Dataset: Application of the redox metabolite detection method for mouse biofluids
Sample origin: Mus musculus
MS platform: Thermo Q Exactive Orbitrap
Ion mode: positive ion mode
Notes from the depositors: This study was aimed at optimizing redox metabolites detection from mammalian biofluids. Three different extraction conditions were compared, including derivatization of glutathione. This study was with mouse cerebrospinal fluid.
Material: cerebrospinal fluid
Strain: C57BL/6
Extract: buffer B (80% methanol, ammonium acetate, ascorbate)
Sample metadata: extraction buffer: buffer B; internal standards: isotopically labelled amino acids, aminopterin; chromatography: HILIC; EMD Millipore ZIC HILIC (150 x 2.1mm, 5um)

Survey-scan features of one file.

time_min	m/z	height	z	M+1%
2.33	388.253	1.4e5	-	-
2.33	211.180	1.4e5	-	-
2.33	126.018	1.3e5	-	-
2.33	224.095	1.3e5	-	-
2.33	225.081	8.6e4	-	-
2.33	309.129	8.6e4	-	-
2.33	206.073	8.6e4	-	-
2.33	148.060	7.8e4	-	-
2.33	224.065	7.0e4	-	-
2.33	326.108	6.2e4	-	-
2.35	230.065	1.2e6	1	10
2.35	75.100	6.6e5	-	-
2.35	253.100	6.5e4	-	-
2.38	218.066	2.0e6	1	8
2.38	135.101	1.8e6	1	7
2.38	251.084	2.0e5	-	-
2.38	130.050	1.9e5	-	-
2.38	89.060	1.8e5	-	-
2.38	162.076	1.7e5	-	-
2.38	152.128	1.6e5	-	-
2.38	344.227	1.3e5	-	-
2.38	73.065	1.1e5	-	-
2.38	186.039	1.1e5	-	-
2.38	309.165	6.8e4	-	-
2.38	250.092	5.9e4	-	-
2.40	281.134	6.7e5	1	12
2.40	263.123	9.5e4	-	-
2.40	192.086	6.7e4	-	-
2.43	74.096	1.3e7	-	-
2.43	254.094	1.5e6	1	16
2.43	183.076	4.1e5	-	-
2.43	300.201	2.0e5	-	-
2.43	241.133	1.3e5	-	-
2.43	283.174	1.1e5	-	-
2.43	178.071	8.6e4	-	-
2.43	274.092	8.3e4	-	-
2.43	257.094	6.7e4	-	-
2.43	236.076	5.7e4	-	-
2.45	192.159	2.6e6	1	9
2.45	222.097	7.6e5	1	8
2.45	239.148	5.9e5	-	-
2.45	242.066	5.8e5	-	-
2.45	203.055	3.3e5	-	-
2.45	256.175	1.8e5	-	-
2.45	223.052	1.5e5	-	-
2.45	284.206	1.3e5	-	-
2.45	243.047	1.0e5	-	-
2.45	266.123	8.9e4	-	-
2.45	220.081	7.8e4	-	-
2.45	174.149	6.0e4	-	-
2.48	244.081	2.8e5	-	-
2.53	74.096	1.1e7	-	-
2.53	151.031	7.4e4	-	-
2.53	226.099	6.5e4	-	-
2.55	240.078	7.8e6	1	13
2.55	195.123	8.0e5	1	9
2.55	114.091	6.5e5	-	-
2.55	242.094	1.4e5	-	-
2.55	177.046	1.3e5	-	-
2.55	205.041	1.2e5	-	-
2.55	185.092	7.7e4	-	-
2.55	209.073	6.6e4	-	-
2.58	195.057	3.3e5	1	21
2.58	226.071	9.9e4	-	-
2.58	214.071	6.4e4	-	-
2.63	221.110	5.1e6	1	11
2.63	237.105	2.5e5	-	-
2.63	139.086	7.4e4	-	-
2.65	199.071	3.6e5	1	11
2.65	141.066	2.2e5	-	-
2.65	260.076	1.9e5	-	-
2.70	181.026	1.1e5	-	-
2.73	104.070	2.0e5	-	-
2.73	161.044	8.3e4	-	-
2.76	229.031	5.8e5	1	8
2.76	224.076	1.6e5	-	-
2.76	251.013	1.5e5	-	-
2.76	252.107	1.3e5	-	-
2.76	207.050	1.2e5	-	-
2.76	281.222	1.2e5	-	-
2.76	228.086	8.6e4	-	-
2.76	184.024	8.3e4	-	-
2.76	189.039	8.2e4	-	-
2.76	215.102	6.2e4	-	-
2.76	258.060	6.0e4	-	-
2.78	246.097	1.0e5	-	-
2.78	249.060	6.4e4	-	-
2.78	266.086	5.9e4	-	-
2.86	127.050	6.4e5	-	-
2.86	125.071	2.1e5	-	-
2.88	151.096	8.7e5	1	6
2.88	168.123	1.9e5	-	-
2.88	170.045	1.3e5	-	-
2.88	449.348	1.2e5	-	-
2.88	171.076	1.1e5	-	-
2.88	188.055	1.0e5	-	-
2.88	267.206	7.8e4	-	-
2.88	155.118	6.7e4	-	-
2.93	146.045	6.7e4	-	-
3.01	169.097	1.5e5	-	-
3.01	159.029	1.2e5	-	-
3.08	144.982	8.4e5	1	4
3.08	159.040	2.1e5	-	-
3.08	137.071	1.0e5	-	-
3.08	208.154	9.1e4	-	-
3.08	176.055	8.8e4	-	-
3.08	358.979	8.2e4	-	-
3.08	417.039	6.4e4	-	-
3.11	74.096	6.8e6	-	-
3.11	191.066	2.5e5	-	-
3.11	415.042	1.2e5	-	-
3.13	253.190	4.2e5	1	14
3.13	149.013	6.2e4	-	-
3.16	155.081	7.2e5	1	9
3.18	74.096	6.7e6	-	-
3.18	90.055	2.1e5	-	-
3.21	123.055	1.1e6	1	7
3.21	157.061	9.9e4	-	-
3.28	141.102	9.4e4	-	-
3.28	154.050	6.6e4	-	-
3.31	74.096	9.5e6	-	-
3.31	153.066	2.9e5	-	-
3.31	234.097	2.3e5	-	-
3.31	120.065	2.3e5	-	-
3.31	178.122	1.2e5	-	-
3.31	291.118	6.2e4	-	-
3.31	102.055	5.9e4	-	-
3.33	192.086	1.3e6	1	7
3.36	236.998	1.7e5	-	-
3.36	165.013	1.0e5	-	-
3.36	315.070	6.3e4	-	-
3.38	141.066	1.5e5	-	-
3.51	121.040	2.8e5	-	-
3.53	139.050	2.3e5	-	-
3.53	382.187	8.6e4	-	-
3.56	248.123	9.3e4	-	-
3.58	326.125	4.2e5	1	14
3.58	277.015	1.1e5	-	-
3.58	325.128	1.1e5	-	-
3.58	309.098	6.7e4	-	-
3.61	354.156	1.3e6	1	13
3.61	353.160	3.1e5	-	-
3.61	300.091	2.7e5	-	-
3.61	458.130	9.7e4	-	-
3.61	299.095	7.0e4	-	-
3.64	239.175	1.4e6	1	14
3.64	114.091	5.4e5	-	-
3.64	343.130	3.3e5	1	13
3.64	188.055	2.5e5	-	-
3.64	272.060	2.0e5	-	-
3.64	203.066	9.6e4	-	-
3.64	430.098	8.1e4	-	-
3.64	74.099	6.1e4	-	-
3.66	185.092	7.6e6	1	9
3.66	167.081	4.9e5	1	8
3.66	208.081	1.2e5	-	-
3.66	169.061	9.3e4	-	-
3.66	246.961	8.1e4	-	-
3.66	342.134	7.0e4	-	-
3.66	186.089	5.7e4	-	-
3.69	207.074	9.1e5	1	8
3.69	230.987	6.0e5	1	8
3.69	149.071	1.5e5	-	-
3.69	252.969	6.8e4	-	-
3.69	438.985	5.7e4	-	-
3.71	187.071	6.7e4	-	-
3.76	127.086	7.7e4	-	-
3.81	113.071	2.2e6	1	6
3.81	95.060	9.1e4	-	-
3.84	168.065	6.0e4	-	-
3.89	221.003	6.5e4	-	-
3.94	150.112	1.8e5	-	-
3.94	118.123	1.2e5	-	-
3.94	150.076	1.1e5	-	-
3.94	171.076	1.1e5	-	-
3.99	400.967	7.2e4	-	-
4.04	148.982	2.0e5	-	-
4.04	274.975	2.0e5	-	-
4.14	114.091	4.9e5	-	-
4.14	136.062	1.1e5	-	-
4.14	380.241	6.3e4	-	-
4.16	268.104	2.1e6	1	11
4.16	180.087	1.2e6	1	7
4.24	242.099	8.4e4	-	-
4.24	162.998	6.1e4	-	-
4.29	220.118	1.0e6	-	-
4.29	157.170	2.0e5	-	-
4.29	157.097	1.6e5	-	-
4.29	161.056	1.5e5	-	-
4.34	267.008	2.1e5	-	-
4.36	221.121	9.9e4	-	-
4.49	74.096	5.0e6	-	-
4.49	143.081	4.2e5	1	8
4.49	399.250	2.2e5	-	-
4.49	215.102	1.5e5	-	-
4.49	297.180	1.2e5	1	23
4.49	415.211	8.6e4	-	-
4.49	191.066	6.6e4	-	-
4.62	217.082	6.7e5	1	8
4.62	199.071	2.4e5	-	-
4.62	192.087	9.2e4	-	-
4.64	239.063	6.5e4	-	-
4.67	210.133	1.1e5	-	-
4.77	114.066	7.2e5	1	5
4.79	129.066	8.1e4	-	-
4.87	120.081	1.9e5	-	-
4.87	220.077	6.2e4	-	-
4.89	176.113	2.6e6	-	-
4.89	129.105	1.3e6	-	-
4.89	201.087	4.2e5	1	11
4.89	166.086	3.6e5	1	10
4.89	242.066	1.1e5	-	-
4.89	128.101	9.5e4	-	-
4.89	241.154	5.9e4	-	-
4.92	150.076	1.6e5	-	-
4.94	175.110	2.0e5	-	-
4.94	223.069	1.8e5	-	-
4.99	114.091	5.0e5	-	-
5.02	118.086	1.2e5	-	-
5.02	158.117	1.0e5	-	-
5.07	135.101	4.4e5	-	-
5.12	148.060	1.6e5	-	-
5.19	245.998	1.2e5	-	-
5.24	135.102	3.9e5	-	-
5.27	137.046	1.7e6	1	6
5.27	407.269	2.6e5	1	25
5.27	159.028	1.4e5	-	-
5.27	182.104	1.2e5	-	-
5.37	135.101	4.3e5	-	-
5.37	139.119	3.3e5	-	-
5.40	74.096	4.4e6	-	-
5.40	173.092	3.9e5	1	7
5.40	143.154	7.0e4	-	-
5.45	139.119	6.8e5	-	-
5.47	129.066	7.9e4	-	-
5.52	111.055	9.3e4	-	-
5.60	139.119	1.1e6	-	-
5.62	74.096	4.1e6	-	-
5.62	130.159	1.3e6	-	-
5.62	135.102	4.2e5	-	-
5.62	132.102	1.4e5	-	-
5.62	144.102	1.1e5	-	-
5.80	74.096	2.4e6	-	-
5.87	144.927	7.7e4	-	-
5.87	139.018	6.0e4	-	-
5.90	130.159	1.3e6	-	-
5.90	137.046	5.7e5	-	-
5.90	291.069	2.1e5	1	12
5.90	204.123	2.0e5	1	10
5.90	269.088	1.8e5	1	9
5.90	173.056	9.8e4	-	-
5.90	277.102	7.2e4	-	-
5.90	218.113	6.1e4	-	-
5.92	74.096	3.6e6	-	-
5.92	259.092	7.7e4	-	-
5.97	139.119	1.1e6	-	-
6.00	271.092	1.8e5	1	15
6.02	92.110	1.4e5	-	-
6.02	164.092	7.6e4	-	-
6.02	231.097	7.2e4	-	-
6.12	133.032	1.1e5	-	-
6.15	150.058	4.8e5	1	5
6.15	118.086	3.9e5	-	-
6.15	130.050	1.0e5	-	-
6.17	156.072	1.6e6	-	-
6.17	138.049	5.2e5	-	-
6.17	189.087	1.9e5	-	-
6.17	254.985	1.4e5	-	-
6.17	188.070	8.0e4	-	-
6.17	158.068	7.6e4	-	-
6.17	155.069	7.5e4	-	-
6.20	205.097	6.7e4	-	-
6.25	233.003	6.3e5	1	9
6.25	114.091	4.6e5	-	-
6.25	170.970	2.2e5	-	-
6.25	189.039	1.3e5	-	-
6.25	120.065	7.6e4	-	-
6.25	443.017	5.9e4	-	-
6.28	102.055	1.2e5	-	-
6.28	248.977	7.5e4	-	-
6.38	135.101	4.1e5	-	-
6.38	139.050	3.2e5	-	-
6.38	203.102	1.1e5	-	-
6.40	74.096	3.7e6	-	-
6.53	130.159	9.5e5	-	-
6.53	266.074	6.2e4	-	-
6.55	114.091	4.9e5	-	-
6.55	244.092	1.1e5	-	-
6.58	112.050	9.3e4	-	-
6.63	139.018	7.9e4	-	-
6.68	229.154	1.0e5	-	-
6.83	139.018	8.2e4	-	-
6.83	152.057	6.1e4	-	-
6.85	114.091	4.6e5	-	-
6.85	144.927	1.0e5	-	-
6.95	128.953	6.1e5	-	-
6.95	234.917	6.2e4	-	-
7.00	130.159	1.0e6	-	-
7.00	185.165	1.0e5	-	-
7.00	177.051	6.0e4	-	-
7.03	74.096	2.8e6	-	-
7.03	124.100	4.5e5	-	-
7.03	118.086	1.2e5	-	-
7.05	77.091	8.5e4	-	-
7.08	170.092	7.5e4	-	-
7.21	139.018	7.3e4	-	-
7.23	122.084	1.3e6	-	-
7.26	172.980	1.0e5	-	-
7.28	150.998	3.7e5	-	-
7.28	254.971	7.8e4	-	-
7.28	279.006	7.7e4	-	-
7.41	122.084	3.3e6	-	-
7.41	74.096	2.8e6	-	-
7.41	121.081	1.2e5	-	-
7.41	116.071	1.2e5	-	-
7.41	75.076	1.1e5	-	-
7.46	114.091	4.6e5	-	-
7.48	192.108	1.1e6	-	-
7.48	130.159	1.1e6	-	-
7.48	182.081	2.2e5	1	11
7.48	247.092	1.5e5	-	-
7.48	165.055	7.1e4	-	-
7.51	236.014	1.9e5	-	-
7.51	191.105	7.2e4	-	-
7.56	145.099	2.4e5	-	-
7.56	174.085	2.3e5	-	-
7.56	139.018	9.0e4	-	-
7.56	130.067	7.8e4	-	-
7.58	114.091	5.5e5	-	-
7.61	74.096	3.1e6	-	-
7.63	218.987	9.5e4	-	-
7.71	139.018	1.0e5	-	-
7.73	130.159	1.1e6	-	-
7.73	122.081	3.8e5	1	6
7.73	115.123	8.0e4	-	-
7.73	183.162	6.7e4	-	-
7.76	89.035	3.2e5	-	-
7.76	238.099	7.5e4	-	-
7.81	80.948	7.5e4	-	-
7.86	261.108	9.8e4	-	-
7.86	214.091	6.5e4	-	-
7.88	130.159	8.5e5	-	-
7.88	185.056	8.1e4	-	-
7.91	225.048	5.7e4	-	-
7.93	203.066	2.6e5	-	-
7.96	89.034	5.0e5	-	-
7.96	213.098	1.0e5	-	-
7.96	475.052	9.6e4	1	23
7.98	162.112	5.6e5	1	9
7.98	194.084	9.9e4	-	-
7.98	216.018	7.5e4	-	-
7.98	258.044	6.3e4	-	-
7.98	347.012	6.2e4	-	-
8.01	175.108	8.0e4	-	-
8.01	297.097	7.0e4	-	-
8.01	160.133	6.7e4	-	-
8.03	114.091	4.7e5	-	-
8.03	325.031	1.7e5	-	-
8.03	263.000	1.1e5	-	-
8.06	333.010	2.1e5	1	11
8.06	295.050	1.6e5	-	-
8.08	74.096	3.3e6	-	-
8.08	212.095	1.4e6	-	-
8.08	130.159	9.7e5	-	-
8.08	298.093	2.7e5	1	9
8.08	172.067	2.3e5	-	-
8.08	303.049	2.0e5	-	-
8.08	311.028	1.6e5	1	10
8.08	326.125	7.6e4	-	-
8.08	355.001	7.4e4	-	-
8.08	166.053	6.5e4	-	-
8.08	302.052	5.9e4	-	-
8.08	443.000	5.8e4	-	-
8.11	190.107	2.2e5	-	-
8.11	317.032	2.1e5	1	17
8.11	284.981	1.7e5	-	-
8.11	491.029	1.3e5	-	-
8.11	352.054	1.1e5	1	21
8.13	104.071	2.2e5	-	-
8.13	497.046	1.4e5	1	18
8.13	649.048	6.5e4	-	-
8.18	181.008	1.4e6	1	5
8.18	339.027	4.7e5	1	12
8.18	196.982	9.5e4	-	-
8.18	162.998	8.8e4	-	-
8.21	74.096	3.6e6	-	-
8.21	114.091	4.8e5	-	-
8.21	250.050	9.7e4	-	-
8.21	277.089	5.8e4	-	-
8.23	396.985	6.1e4	-	-
8.26	139.018	1.2e5	-	-
8.26	238.967	7.1e4	-	-
8.28	74.096	3.1e6	-	-
8.28	130.159	8.9e5	-	-
8.33	202.990	7.1e4	-	-
8.36	205.068	5.5e5	1	6
8.44	74.096	3.1e6	-	-
8.49	128.953	4.1e5	-	-
8.51	139.018	9.6e4	-	-
8.54	130.159	1.0e6	-	-
